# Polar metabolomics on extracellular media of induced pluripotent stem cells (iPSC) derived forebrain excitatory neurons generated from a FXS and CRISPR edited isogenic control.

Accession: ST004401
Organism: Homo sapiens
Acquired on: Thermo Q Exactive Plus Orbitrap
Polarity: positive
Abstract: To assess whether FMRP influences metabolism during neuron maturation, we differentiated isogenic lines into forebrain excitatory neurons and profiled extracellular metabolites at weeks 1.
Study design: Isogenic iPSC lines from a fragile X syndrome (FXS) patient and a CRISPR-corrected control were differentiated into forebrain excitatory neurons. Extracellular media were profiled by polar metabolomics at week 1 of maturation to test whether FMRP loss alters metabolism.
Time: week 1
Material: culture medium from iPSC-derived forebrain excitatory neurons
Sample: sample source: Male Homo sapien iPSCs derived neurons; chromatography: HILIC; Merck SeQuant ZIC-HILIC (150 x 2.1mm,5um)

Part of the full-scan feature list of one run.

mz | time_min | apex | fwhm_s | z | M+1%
457.133 | 8.05 | 5.4e4 | 17 | - | -
405.199 | 8.08 | 1.1e5 | 20 | - | -
156.095 | 8.08 | 8.9e4 | 17 | - | -
160.097 | 8.08 | 6.5e4 | 77 | - | -
300.119 | 8.08 | 6.2e4 | 26 | - | -
123.092 | 8.08 | 5.9e4 | 77 | - | -
111.069 | 8.10 | 1.9e5 | 10 | - | -
178.071 | 8.10 | 1.6e5 | 20 | - | -
94.062 | 8.10 | 1.3e5 | 14 | - | -
212.106 | 8.10 | 8.0e4 | 14 | - | -
152.107 | 8.10 | 4.4e4 | 12 | - | -
389.047 | 8.13 | 4.5e5 | 13 | - | -
184.097 | 8.13 | 2.3e5 | 33 | - | -
198.076 | 8.13 | 1.8e5 | 27 | - | -
114.066 | 8.13 | 1.6e5 | 27 | - | -
390.045 | 8.13 | 1.5e5 | 14 | - | -
194.033 | 8.13 | 1.2e5 | 20 | - | -
194.077 | 8.13 | 8.7e4 | 12 | - | -
179.056 | 8.13 | 8.0e4 | 20 | - | -
156.060 | 8.13 | 7.2e4 | 12 | - | -
131.082 | 8.13 | 7.1e4 | 20 | - | -
411.128 | 8.13 | 6.5e4 | 12 | - | -
105.066 | 8.13 | 5.9e4 | 122 | - | -
156.057 | 8.15 | 1.4e5 | 17 | - | -
140.071 | 8.15 | 8.4e4 | 78 | - | -
154.051 | 8.15 | 8.3e4 | 37 | - | -
181.028 | 8.15 | 7.9e4 | 10 | - | -
124.076 | 8.15 | 6.0e4 | 22 | - | -
331.111 | 8.17 | 4.7e5 | 14 | - | -
190.051 | 8.17 | 3.5e5 | 36 | - | -
391.043 | 8.17 | 2.0e5 | 14 | - | -
212.103 | 8.17 | 1.8e5 | 14 | - | -
184.060 | 8.17 | 9.6e4 | 36 | - | -
291.118 | 8.17 | 9.0e4 | 12 | - | -
154.053 | 8.17 | 7.9e4 | 23 | - | -
340.111 | 8.17 | 7.5e4 | 35 | - | -
150.103 | 8.17 | 7.1e4 | 26 | - | -
135.092 | 8.17 | 6.9e4 | 33 | - | -
198.124 | 8.17 | 4.0e4 | 13 | - | -
101.071 | 8.20 | 4.6e5 | 6 | - | -
156.070 | 8.20 | 4.2e5 | 17 | - | -
348.070 | 8.20 | 1.6e5 | 12 | - | -
110.067 | 8.20 | 1.1e5 | 13 | - | -
154.098 | 8.20 | 1.1e5 | 77 | - | -
156.139 | 8.20 | 9.7e4 | 51 | - | -
168.066 | 8.20 | 9.7e4 | 23 | - | -
252.144 | 8.20 | 7.9e4 | 46 | - | -
340.092 | 8.20 | 6.1e4 | 13 | - | -
170.081 | 8.20 | 5.7e4 | 7 | - | -
85.048 | 8.22 | 3.9e5 | 6 | - | -
111.092 | 8.22 | 3.8e5 | 53 | - | -
158.081 | 8.22 | 3.0e5 | 59 | - | -
130.044 | 8.22 | 1.8e5 | 13 | - | -
147.068 | 8.22 | 1.8e5 | 14 | - | -
182.092 | 8.22 | 1.4e5 | 36 | - | -
165.051 | 8.22 | 9.8e4 | 13 | - | -
110.075 | 8.22 | 9.5e4 | 12 | - | -
118.083 | 8.22 | 9.4e4 | 14 | - | -
140.002 | 8.22 | 7.7e4 | 13 | - | -
381.045 | 8.22 | 7.1e4 | 12 | - | -
365.087 | 8.22 | 6.9e4 | 10 | - | -
179.118 | 8.22 | 6.3e4 | 48 | - | -
349.109 | 8.22 | 6.2e4 | 10 | - | -
147.092 | 8.22 | 5.9e4 | 26 | - | -
200.067 | 8.22 | 5.7e4 | 48 | - | -
222.112 | 8.25 | 1.1e5 | 30 | - | -
324.115 | 8.25 | 9.8e4 | 16 | - | -
133.076 | 8.25 | 6.6e4 | 32 | - | -
382.043 | 8.25 | 6.4e4 | 13 | - | -
142.123 | 8.27 | 3.9e5 | 19 | - | -
204.087 | 8.27 | 1.8e5 | 24 | - | -
220.108 | 8.27 | 1.5e5 | 32 | - | -
112.059 | 8.27 | 1.4e5 | 62 | - | -
152.071 | 8.27 | 1.3e5 | 71 | - | -
118.082 | 8.27 | 1.1e5 | 23 | - | -
195.113 | 8.27 | 9.1e4 | 52 | - | -
238.118 | 8.27 | 8.9e4 | 14 | - | -
190.097 | 8.27 | 7.4e4 | 30 | - | -
175.119 | 8.27 | 7.2e4 | 59 | - | -
558.098 | 8.27 | 5.8e4 | 12 | - | -
175.144 | 8.27 | 5.3e4 | 46 | - | -
173.092 | 8.27 | 5.1e4 | 23 | - | -
201.160 | 8.27 | 4.8e4 | 33 | - | -
216.123 | 8.27 | 4.5e4 | 16 | - | -
156.070 | 8.29 | 4.0e5 | 33 | - | -
402.128 | 8.29 | 2.6e5 | 16 | - | -
124.041 | 8.29 | 1.2e5 | 45 | - | -
110.068 | 8.29 | 1.2e5 | 17 | - | -
346.097 | 8.29 | 1.0e5 | 13 | - | -
158.117 | 8.29 | 7.3e4 | 25 | - | -
164.070 | 8.29 | 6.9e4 | 42 | - | -
183.113 | 8.29 | 6.3e4 | 52 | - | -
461.138 | 8.29 | 5.8e4 | 23 | - | -
156.091 | 8.29 | 5.8e4 | 42 | - | -
254.021 | 8.29 | 5.5e4 | 59 | - | -
178.098 | 8.29 | 5.4e4 | 22 | - | -
127.058 | 8.29 | 4.9e4 | 17 | - | -
418.102 | 8.29 | 4.7e4 | 9 | - | -
133.061 | 8.32 | 4.0e5 | 6 | - | -
81.045 | 8.32 | 3.3e5 | 85 | - | -
